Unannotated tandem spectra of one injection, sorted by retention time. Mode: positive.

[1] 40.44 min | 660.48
x: [137.1325, 149.0233, 175.1328, 239.2368, 257.2472, 313.2733, 314.2767, 658.4576]
RelativeIntensity: [40, 281, 46, 211, 115, 999, 163, 53]

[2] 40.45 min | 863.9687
x: [233.1745, 251.1587, 285.0096, 299.0610, 304.2607, 307.2629, 313.2731, 355.0691, 363.2328, 416.2954]
RelativeIntensity: [579, 567, 474, 680, 278, 308, 999, 771, 434, 323]

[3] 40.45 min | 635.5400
x: [171.1379, 172.1413, 175.1327, 227.2004, 228.2039, 337.0229, 353.2658, 393.0858, 525.1799, 581.2432]
RelativeIntensity: [820, 97, 122, 999, 161, 108, 207, 112, 233, 187]

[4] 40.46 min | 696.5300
x: [171.1378, 172.1411, 199.1691, 227.2003, 228.2037]
RelativeIntensity: [794, 92, 198, 999, 162]

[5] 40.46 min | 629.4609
x: [175.1328, 227.2003, 247.2418, 265.2521, 282.2787, 283.2827, 285.0092, 299.0612, 313.2731, 355.0692]
RelativeIntensity: [301, 237, 258, 273, 999, 217, 252, 171, 452, 327]

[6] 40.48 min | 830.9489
x: [175.1328, 233.1746, 282.2787, 313.2732, 314.2766, 329.1782, 387.2031, 403.2159, 405.2141, 407.2100]
RelativeIntensity: [556, 319, 426, 999, 265, 320, 305, 268, 648, 308]

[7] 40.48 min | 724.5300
x: [167.0340, 171.1379, 172.1412, 199.1691, 227.2003, 228.2038]
RelativeIntensity: [105, 767, 103, 50, 999, 169]

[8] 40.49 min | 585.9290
x: [175.1327, 227.2003, 228.2038, 233.1745, 256.2630, 261.2209, 262.2247, 304.2605, 305.2644, 313.2723]
RelativeIntensity: [313, 999, 203, 139, 263, 616, 115, 738, 163, 83]

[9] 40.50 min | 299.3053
x: [57.0707, 69.0706, 71.0863, 81.0705, 83.0861, 95.0860, 97.1016, 111.1171, 121.1013, 135.1168]
RelativeIntensity: [530, 905, 456, 544, 999, 613, 967, 484, 415, 428]

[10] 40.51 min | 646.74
x: [157.1222, 159.1376, 175.1328, 176.1361, 233.1744, 261.2213, 291.2166, 313.2732, 314.2767, 371.2632]
RelativeIntensity: [425, 92, 999, 95, 318, 90, 83, 211, 103, 90]

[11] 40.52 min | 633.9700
x: [171.1379, 175.1329, 199.1692, 227.2004, 228.2040, 304.2609, 353.2659, 354.3037, 502.4243]
RelativeIntensity: [747, 79, 57, 999, 47, 58, 232, 100, 58]

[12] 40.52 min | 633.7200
x: [171.1378, 175.1330, 199.1692, 227.2003, 304.2610, 353.2657, 354.3038, 502.4239]
RelativeIntensity: [767, 83, 71, 999, 79, 273, 87, 58]

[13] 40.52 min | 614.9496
x: [177.1636, 191.1791, 247.2418, 248.2452, 265.2522, 266.2556, 282.2787, 283.2821, 313.2735, 314.2758]
RelativeIntensity: [78, 79, 612, 281, 457, 229, 999, 479, 165, 86]

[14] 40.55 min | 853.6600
x: [238.0241, 239.2366, 310.1591, 313.2732, 314.2765, 328.1802, 329.1772, 402.2165, 403.2152, 405.2141]
RelativeIntensity: [165, 206, 140, 999, 211, 179, 331, 545, 423, 369]

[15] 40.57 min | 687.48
x: [238.0242, 239.2366, 310.1591, 313.2731, 314.2766, 328.1800, 329.1774, 402.2163, 403.2155, 405.2138]
RelativeIntensity: [225, 190, 213, 999, 222, 312, 340, 799, 428, 215]

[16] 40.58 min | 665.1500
x: [175.1327, 239.2366, 240.2399, 257.2469, 258.2504, 313.2730, 314.2764, 315.2793, 328.1798, 402.2168]
RelativeIntensity: [136, 252, 178, 142, 111, 999, 993, 265, 126, 128]

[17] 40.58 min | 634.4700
x: [171.1378, 172.1407, 175.1327, 199.1690, 227.2002, 228.2035, 304.2596, 353.2656, 354.3029]
RelativeIntensity: [809, 67, 67, 69, 999, 123, 43, 161, 82]

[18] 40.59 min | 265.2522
x: [57.0707, 69.0706, 81.0705, 83.0861, 95.0860, 97.1017, 109.1014, 121.1013, 135.1168, 265.2524]
RelativeIntensity: [440, 933, 759, 974, 999, 830, 647, 500, 475, 368]

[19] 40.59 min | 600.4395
x: [175.1326, 187.0369, 231.0620, 233.1747, 270.2787, 270.3134, 271.2819, 285.0089, 299.0607, 313.2742]
RelativeIntensity: [447, 145, 97, 187, 999, 137, 217, 94, 103, 175]

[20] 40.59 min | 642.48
x: [133.0860, 157.1222, 169.0258, 175.1328, 233.1743, 257.2469, 261.2204, 313.2732, 314.2763]
RelativeIntensity: [76, 173, 45, 400, 143, 81, 124, 999, 162]

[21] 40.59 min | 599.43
x: [133.0860, 157.1223, 175.1329, 233.1753, 270.2788, 270.3142, 271.2815, 285.0088, 299.0618, 313.2744]
RelativeIntensity: [239, 236, 490, 137, 999, 134, 151, 123, 161, 129]

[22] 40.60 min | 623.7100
x: [175.1328, 233.1743, 282.2786, 285.0090, 299.0610, 309.2782, 310.2815, 313.2341, 355.0694, 621.4115]
RelativeIntensity: [491, 243, 102, 85, 116, 999, 245, 79, 89, 146]

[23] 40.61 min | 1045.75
x: [240.0803, 310.1585, 311.1633, 313.2731, 314.2765, 329.1767, 330.1805, 347.1875, 385.2025, 402.2063]
RelativeIntensity: [127, 904, 296, 999, 233, 526, 117, 162, 212, 179]

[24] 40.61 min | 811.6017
x: [171.1378, 175.1328, 227.2003, 233.1743, 299.0616, 313.2733, 355.0696, 371.2649, 792.6560, 793.6579]
RelativeIntensity: [209, 999, 372, 517, 279, 563, 234, 221, 443, 305]

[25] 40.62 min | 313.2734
x: [57.0343, 57.0707, 69.0705, 71.0863, 81.0704, 83.0861, 85.1017, 95.0861, 109.1016, 313.2735]
RelativeIntensity: [397, 999, 199, 978, 279, 310, 578, 470, 241, 212]

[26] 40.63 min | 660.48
x: [137.1324, 239.2366, 257.2471, 313.2732, 314.2763]
RelativeIntensity: [45, 212, 133, 999, 178]

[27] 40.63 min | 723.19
x: [167.0338, 171.1378, 172.1411, 227.2002, 228.2036]
RelativeIntensity: [112, 769, 86, 999, 150]

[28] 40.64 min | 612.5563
x: [57.0707, 69.0706, 71.0863, 81.0705, 83.0861, 95.0860, 97.1017, 111.1172, 121.1014, 135.1169]
RelativeIntensity: [596, 903, 473, 602, 999, 717, 973, 522, 511, 542]

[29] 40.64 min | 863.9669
x: [233.1745, 239.2370, 257.2472, 285.0079, 299.0611, 307.2628, 313.2732, 314.2760, 355.0688, 363.2325]
RelativeIntensity: [402, 187, 100, 135, 160, 116, 999, 146, 209, 303]

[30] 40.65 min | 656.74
x: [149.0233, 157.1223, 167.0338, 171.1378, 172.1412, 175.1328, 227.2003, 228.2037, 229.2064, 233.1744]
RelativeIntensity: [999, 203, 142, 398, 236, 516, 596, 377, 182, 265]

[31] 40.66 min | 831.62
x: [175.1328, 233.1744, 282.2787, 313.2732, 314.2764, 328.1801, 329.1773, 402.2165, 403.2152, 405.2139]
RelativeIntensity: [700, 396, 301, 999, 237, 234, 425, 261, 296, 399]

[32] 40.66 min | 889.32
x: [233.1743, 264.2682, 285.0090, 291.2156, 299.0612, 307.2623, 313.2732, 355.0692, 356.0697, 359.0276]
RelativeIntensity: [999, 202, 374, 288, 208, 318, 949, 567, 197, 312]

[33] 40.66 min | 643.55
x: [133.0858, 157.1223, 175.1328, 176.1360, 233.1740, 257.2469, 261.2213, 313.2732, 314.2766]
RelativeIntensity: [66, 177, 382, 47, 150, 76, 87, 999, 227]

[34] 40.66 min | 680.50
x: [171.1379, 227.2004, 239.2367, 240.2399, 257.2470, 313.2733, 314.2765]
RelativeIntensity: [69, 89, 311, 80, 83, 999, 291]

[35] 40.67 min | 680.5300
x: [171.1378, 227.2003, 231.1426, 239.2366, 240.2399, 257.2470, 313.2732, 314.2764, 315.2794, 350.2570]
RelativeIntensity: [90, 120, 44, 318, 85, 80, 999, 288, 47, 45]

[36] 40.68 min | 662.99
x: [137.1324, 239.2367, 240.2400, 257.2472, 313.2733, 314.2765, 315.2798]
RelativeIntensity: [48, 230, 49, 139, 999, 267, 42]

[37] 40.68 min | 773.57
x: [175.1329, 233.1745, 285.0095, 299.0614, 307.2633, 313.2736, 329.1777, 355.0686, 359.0277, 427.3562]
RelativeIntensity: [963, 495, 248, 334, 327, 999, 205, 339, 192, 400]

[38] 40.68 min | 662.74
x: [137.1324, 239.2367, 240.2402, 257.2470, 313.2732, 314.2764]
RelativeIntensity: [50, 229, 49, 129, 999, 258]

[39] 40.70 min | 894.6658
x: [233.1745, 239.2364, 285.0087, 299.0615, 313.2733, 314.2757, 350.2570, 355.0690, 795.5434, 878.6923]
RelativeIntensity: [574, 198, 196, 264, 999, 218, 350, 271, 149, 292]

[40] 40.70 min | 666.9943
x: [233.1745, 285.0095, 299.0613, 313.2731, 314.2761, 337.2929, 338.3402, 355.0692, 359.0281, 665.4331]
RelativeIntensity: [999, 371, 393, 681, 403, 297, 313, 491, 499, 358]

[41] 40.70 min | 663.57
x: [137.1324, 239.2367, 240.2399, 257.2472, 313.2733, 314.2766, 315.2794]
RelativeIntensity: [49, 216, 59, 140, 999, 289, 45]

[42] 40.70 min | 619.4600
x: [175.1328, 184.0731, 233.1742, 285.0090, 299.0613, 307.2625, 313.2334, 313.2726, 318.9200, 355.0692]
RelativeIntensity: [999, 128, 432, 147, 156, 122, 197, 222, 152, 184]

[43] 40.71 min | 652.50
x: [171.1378, 172.1411, 175.1328, 199.1692, 227.2003, 228.2037]
RelativeIntensity: [797, 92, 48, 87, 999, 156]

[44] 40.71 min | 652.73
x: [171.1379, 172.1412, 175.1329, 199.1692, 227.2004, 228.2037]
RelativeIntensity: [810, 98, 76, 87, 999, 171]

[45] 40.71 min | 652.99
x: [171.1378, 172.1411, 175.1328, 199.1691, 227.2003, 228.2036]
RelativeIntensity: [789, 101, 65, 89, 999, 156]

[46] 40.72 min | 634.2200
x: [171.1377, 172.1410, 175.1326, 199.1690, 227.2002, 228.2035, 353.2654]
RelativeIntensity: [745, 66, 78, 95, 999, 109, 102]

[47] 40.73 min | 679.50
x: [171.1379, 227.2003, 231.1427, 239.2367, 240.2401, 257.2471, 313.2733, 314.2765, 350.2573]
RelativeIntensity: [84, 110, 52, 311, 61, 84, 999, 238, 57]

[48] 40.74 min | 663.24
x: [137.1325, 239.2367, 240.2404, 257.2472, 313.2733, 314.2766]
RelativeIntensity: [56, 216, 58, 130, 999, 292]

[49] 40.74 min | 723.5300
x: [150.0269, 167.0339, 171.1379, 172.1412, 175.1329, 227.2004, 228.2040, 484.4718, 704.6034, 705.6069]
RelativeIntensity: [88, 323, 746, 80, 81, 999, 148, 97, 137, 62]

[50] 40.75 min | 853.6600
x: [238.0241, 239.2366, 313.2732, 314.2766, 328.1801, 329.1774, 402.2165, 403.2155, 405.2143, 458.2429]
RelativeIntensity: [186, 200, 999, 211, 203, 332, 629, 471, 348, 138]

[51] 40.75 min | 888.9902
x: [233.1744, 239.2365, 285.0088, 291.2162, 299.0604, 313.2732, 355.0692, 737.5005, 795.5450, 853.5844]
RelativeIntensity: [898, 184, 183, 217, 185, 999, 340, 192, 182, 226]

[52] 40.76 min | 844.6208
x: [175.1329, 223.0487, 231.1427, 313.2047, 313.2734, 331.2150, 350.2574, 350.7587, 351.2597, 387.2413]
RelativeIntensity: [70, 64, 436, 97, 95, 41, 999, 391, 87, 183]

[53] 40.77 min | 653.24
x: [171.1378, 172.1411, 175.1329, 199.1691, 227.2003, 228.2037]
RelativeIntensity: [782, 104, 58, 102, 999, 182]

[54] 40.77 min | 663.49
x: [137.1324, 175.1328, 239.2366, 240.2401, 257.2471, 313.2732, 314.2765, 315.2790]
RelativeIntensity: [51, 64, 219, 55, 135, 999, 285, 43]

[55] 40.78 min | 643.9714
x: [233.1743, 239.2357, 261.2215, 291.2159, 299.0600, 307.2625, 309.2265, 313.2730, 314.2764, 355.0712]
RelativeIntensity: [480, 79, 267, 128, 112, 91, 72, 999, 191, 74]

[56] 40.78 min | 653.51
x: [171.1378, 172.1410, 175.1326, 199.1691, 227.2003, 228.2036]
RelativeIntensity: [772, 107, 74, 99, 999, 183]

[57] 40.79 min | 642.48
x: [133.0860, 157.1223, 159.1377, 175.1328, 231.0630, 233.1744, 261.2206, 285.0087, 313.2730, 314.2739]
RelativeIntensity: [175, 451, 89, 999, 84, 360, 156, 74, 753, 135]

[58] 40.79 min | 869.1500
x: [233.1745, 234.1776, 285.0098, 291.2162, 299.0606, 313.2728, 314.2759, 355.0692, 367.2683, 425.3092]
RelativeIntensity: [999, 113, 135, 195, 118, 332, 119, 187, 109, 109]

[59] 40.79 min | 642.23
x: [133.0861, 157.1223, 175.1328, 176.1360, 233.1744, 261.2211, 291.2160, 299.0602, 313.2732, 314.2771]
RelativeIntensity: [167, 377, 999, 75, 436, 208, 81, 80, 793, 154]

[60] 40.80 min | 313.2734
x: [57.0343, 57.0707, 69.0705, 71.0863, 81.0705, 83.0861, 85.1018, 95.0860, 109.1015, 313.2739]
RelativeIntensity: [389, 999, 179, 877, 280, 280, 550, 433, 203, 259]

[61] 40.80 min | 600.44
x: [175.1330, 233.1744, 255.2323, 270.2789, 271.2822, 285.0094, 299.0611, 311.2940, 313.2731, 355.0697]
RelativeIntensity: [377, 136, 99, 999, 180, 70, 75, 56, 152, 61]

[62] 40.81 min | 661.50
x: [137.1324, 175.1328, 233.1745, 239.2366, 257.2471, 313.2732, 314.2765]
RelativeIntensity: [46, 103, 43, 230, 131, 999, 222]

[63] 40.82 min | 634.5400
x: [157.1221, 171.1379, 172.1413, 175.1329, 199.1692, 227.2003, 228.2036, 353.2649]
RelativeIntensity: [41, 784, 65, 107, 92, 999, 133, 52]

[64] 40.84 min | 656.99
x: [149.0233, 157.1223, 159.1377, 171.1381, 175.1328, 176.1359, 227.2003, 228.2038, 233.1745, 291.2164]
RelativeIntensity: [397, 403, 89, 127, 999, 95, 242, 123, 472, 124]

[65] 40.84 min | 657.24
x: [149.0233, 157.1223, 159.1382, 171.1384, 175.1329, 176.1362, 227.2003, 233.1746, 291.2160, 313.2734]
RelativeIntensity: [300, 430, 99, 88, 999, 102, 212, 513, 112, 104]

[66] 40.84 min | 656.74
x: [149.0233, 157.1222, 171.1380, 175.1329, 176.1362, 227.2003, 228.2040, 233.1745, 291.2157, 307.2622]
RelativeIntensity: [372, 422, 160, 999, 113, 286, 186, 502, 106, 93]

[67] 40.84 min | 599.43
x: [133.0860, 157.1223, 175.1329, 227.2008, 233.1743, 255.2315, 270.2788, 285.0094, 299.0622, 313.2735]
RelativeIntensity: [342, 379, 914, 154, 314, 162, 999, 171, 236, 172]

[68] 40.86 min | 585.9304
x: [175.1328, 227.2003, 228.2038, 233.1745, 256.2631, 261.2209, 262.2243, 282.2785, 304.2609, 313.2734]
RelativeIntensity: [412, 999, 204, 161, 278, 677, 137, 76, 163, 165]

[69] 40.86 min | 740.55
x: [171.1378, 172.1411, 175.1328, 227.2003, 228.2037, 233.1744, 285.0090, 299.0612, 355.0693, 401.2237]
RelativeIntensity: [792, 85, 188, 999, 157, 83, 72, 98, 83, 69]

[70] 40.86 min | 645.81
x: [157.1222, 159.1380, 175.1327, 176.1362, 233.1743, 261.2207, 307.2617, 313.2732, 355.0688, 621.4166]
RelativeIntensity: [377, 98, 999, 92, 388, 213, 109, 267, 89, 80]

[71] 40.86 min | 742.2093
x: [157.1223, 171.1379, 172.1412, 175.1328, 227.2003, 228.2037, 233.1744, 285.0095, 299.0614, 355.0695]
RelativeIntensity: [103, 742, 107, 243, 999, 197, 101, 91, 111, 121]

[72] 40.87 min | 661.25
x: [149.0232, 157.1222, 159.1379, 175.1328, 233.1745, 239.2366, 257.2471, 291.2161, 313.2732, 314.2764]
RelativeIntensity: [92, 221, 59, 619, 255, 202, 123, 57, 999, 206]

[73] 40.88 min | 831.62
x: [175.1328, 233.1744, 282.2787, 285.0090, 299.0611, 313.2733, 329.1784, 355.0690, 402.2169, 405.2142]
RelativeIntensity: [999, 495, 384, 248, 299, 969, 272, 321, 268, 405]

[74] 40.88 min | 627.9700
x: [157.1223, 175.1328, 223.0634, 227.2003, 282.2787, 285.0092, 299.0612, 313.2732, 355.0694, 359.0277]
RelativeIntensity: [252, 563, 305, 999, 552, 704, 482, 454, 813, 397]

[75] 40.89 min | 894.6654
x: [233.1745, 291.2159, 313.2730, 355.0695, 505.3344, 563.3766, 621.4153, 737.5038, 795.5457, 853.5868]
RelativeIntensity: [999, 227, 255, 245, 188, 260, 220, 315, 321, 290]

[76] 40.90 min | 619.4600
x: [175.1327, 233.1743, 285.0096, 291.2156, 299.0608, 307.2625, 313.2334, 313.2725, 355.0689, 393.2010]
RelativeIntensity: [999, 512, 168, 118, 151, 169, 410, 183, 217, 112]

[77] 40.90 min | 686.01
x: [195.0837, 233.1744, 307.2629, 313.2733, 353.2655, 354.2689, 355.0689, 402.2163, 457.2640, 458.2680]
RelativeIntensity: [132, 164, 128, 301, 999, 441, 130, 282, 303, 144]

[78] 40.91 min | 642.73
x: [133.0860, 157.1223, 175.1328, 176.1364, 233.1745, 261.2211, 285.0095, 291.2156, 307.2629, 313.2723]
RelativeIntensity: [208, 402, 999, 89, 371, 199, 76, 107, 93, 128]

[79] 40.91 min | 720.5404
x: [149.0233, 157.1223, 175.1328, 233.1745, 285.0091, 299.0615, 307.2628, 355.0695, 484.4722, 704.6028]
RelativeIntensity: [364, 388, 999, 511, 450, 376, 474, 577, 276, 862]

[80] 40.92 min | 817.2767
x: [175.1329, 233.1744, 247.2416, 282.2785, 285.0089, 299.0614, 307.2622, 313.2730, 355.0696, 485.3455]
RelativeIntensity: [999, 548, 270, 439, 376, 382, 252, 360, 478, 282]

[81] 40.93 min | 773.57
x: [175.1328, 233.1743, 285.0094, 299.0615, 307.2635, 313.2733, 355.0692, 359.0277, 427.3564, 428.3600]
RelativeIntensity: [999, 457, 429, 305, 275, 652, 568, 329, 818, 204]

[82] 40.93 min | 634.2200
x: [133.0860, 157.1223, 171.1379, 172.1412, 175.1328, 199.1691, 227.2004, 228.2038, 233.1746, 353.2657]
RelativeIntensity: [41, 59, 770, 63, 138, 120, 999, 109, 58, 105]

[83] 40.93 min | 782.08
x: [175.1329, 227.2004, 233.1746, 283.2625, 285.0091, 299.0613, 313.2736, 355.0695, 359.0280, 499.3894]
RelativeIntensity: [999, 489, 422, 412, 539, 515, 272, 679, 391, 367]

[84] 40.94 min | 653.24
x: [171.1378, 172.1412, 175.1328, 199.1692, 227.2003, 228.2037]
RelativeIntensity: [770, 101, 75, 114, 999, 173]

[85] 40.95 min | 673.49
x: [149.0233, 157.1223, 159.1379, 175.1328, 227.2003, 233.1746, 291.2158, 307.2629, 430.2171, 462.1889]
RelativeIntensity: [225, 325, 92, 999, 290, 531, 131, 110, 162, 129]

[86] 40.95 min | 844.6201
x: [175.1329, 233.1745, 247.2417, 265.2523, 282.2789, 285.0091, 299.0611, 307.2627, 355.0694, 359.0274]
RelativeIntensity: [999, 495, 362, 303, 598, 351, 231, 209, 486, 301]

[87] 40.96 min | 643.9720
x: [233.1743, 234.1778, 261.2211, 262.2245, 285.0100, 291.2156, 299.0611, 307.2626, 313.2735, 355.0702]
RelativeIntensity: [999, 122, 558, 126, 174, 222, 152, 210, 181, 165]

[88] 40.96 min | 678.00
x: [171.1378, 175.1327, 199.1690, 227.2002, 228.2035, 233.1743, 239.2367, 313.2731, 314.2766]
RelativeIntensity: [747, 107, 111, 999, 67, 52, 85, 276, 53]

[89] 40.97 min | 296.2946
x: [57.0707, 58.0296, 69.0706, 71.0863, 81.0705, 83.0861, 95.0861, 97.1016, 109.1015, 283.0302]
RelativeIntensity: [782, 628, 999, 636, 750, 907, 833, 794, 502, 579]

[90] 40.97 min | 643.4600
x: [133.0860, 157.1222, 159.1377, 175.1328, 176.1365, 233.1744, 261.2209, 285.0088, 307.2621, 355.0678]
RelativeIntensity: [231, 371, 103, 999, 104, 388, 356, 90, 147, 90]

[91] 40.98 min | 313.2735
x: [57.0343, 57.0707, 69.0706, 71.0862, 81.0705, 83.0861, 85.1018, 95.0860, 109.1015, 159.1166]
RelativeIntensity: [317, 999, 295, 873, 363, 374, 565, 524, 288, 255]

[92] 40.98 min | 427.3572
x: [57.0707, 69.0706, 71.0863, 81.0705, 83.0861, 95.0861, 97.1017, 107.0859, 109.1015, 121.1014]
RelativeIntensity: [743, 639, 519, 952, 535, 999, 484, 472, 641, 395]

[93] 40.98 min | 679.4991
x: [195.0837, 199.1692, 227.2003, 228.2036, 233.1745, 313.2732, 353.2656, 389.1598, 416.1471, 457.2638]
RelativeIntensity: [72, 81, 999, 267, 116, 45, 250, 78, 44, 261]

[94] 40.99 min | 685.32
x: [157.1223, 175.1328, 195.0837, 233.1745, 353.2659, 355.0700, 389.1597, 416.1463, 457.2639, 458.2666]
RelativeIntensity: [292, 945, 650, 440, 590, 191, 333, 289, 999, 371]

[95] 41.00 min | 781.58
x: [175.1329, 233.1742, 283.2631, 285.0091, 299.0615, 307.2625, 355.0694, 359.0278, 499.3887, 500.3928]
RelativeIntensity: [999, 394, 383, 527, 550, 311, 673, 520, 717, 287]

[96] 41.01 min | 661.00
x: [149.0234, 157.1223, 159.1379, 175.1329, 176.1366, 233.1745, 291.2161, 307.2630, 313.2733, 658.4598]
RelativeIntensity: [143, 347, 86, 999, 85, 466, 124, 81, 119, 74]

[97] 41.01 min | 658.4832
x: [195.0836, 231.0626, 233.1746, 234.1773, 291.2158, 307.2629, 355.0686, 358.1959, 430.2171, 462.1877]
RelativeIntensity: [197, 174, 999, 147, 281, 271, 151, 188, 201, 204]

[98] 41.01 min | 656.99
x: [149.0232, 157.1222, 171.1376, 175.1328, 195.0836, 227.2003, 228.2036, 233.1744, 389.1595, 430.2167]
RelativeIntensity: [309, 380, 108, 999, 137, 204, 133, 437, 117, 117]

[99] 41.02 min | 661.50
x: [149.0233, 157.1223, 159.1380, 175.1329, 176.1364, 233.1745, 234.1780, 291.2164, 307.2629, 313.2735]
RelativeIntensity: [70, 356, 92, 999, 102, 444, 70, 103, 74, 109]

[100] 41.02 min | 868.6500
x: [233.1745, 285.0089, 291.2160, 299.0613, 307.2627, 309.2264, 313.2733, 355.0694, 359.0279, 367.2686]
RelativeIntensity: [999, 159, 268, 216, 133, 133, 197, 304, 152, 153]

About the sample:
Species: Theonella swinhoei
Acquired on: Q Exactive
Preparation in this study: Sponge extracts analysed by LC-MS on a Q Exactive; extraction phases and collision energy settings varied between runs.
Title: Theonella swinhoei (white chemotype)
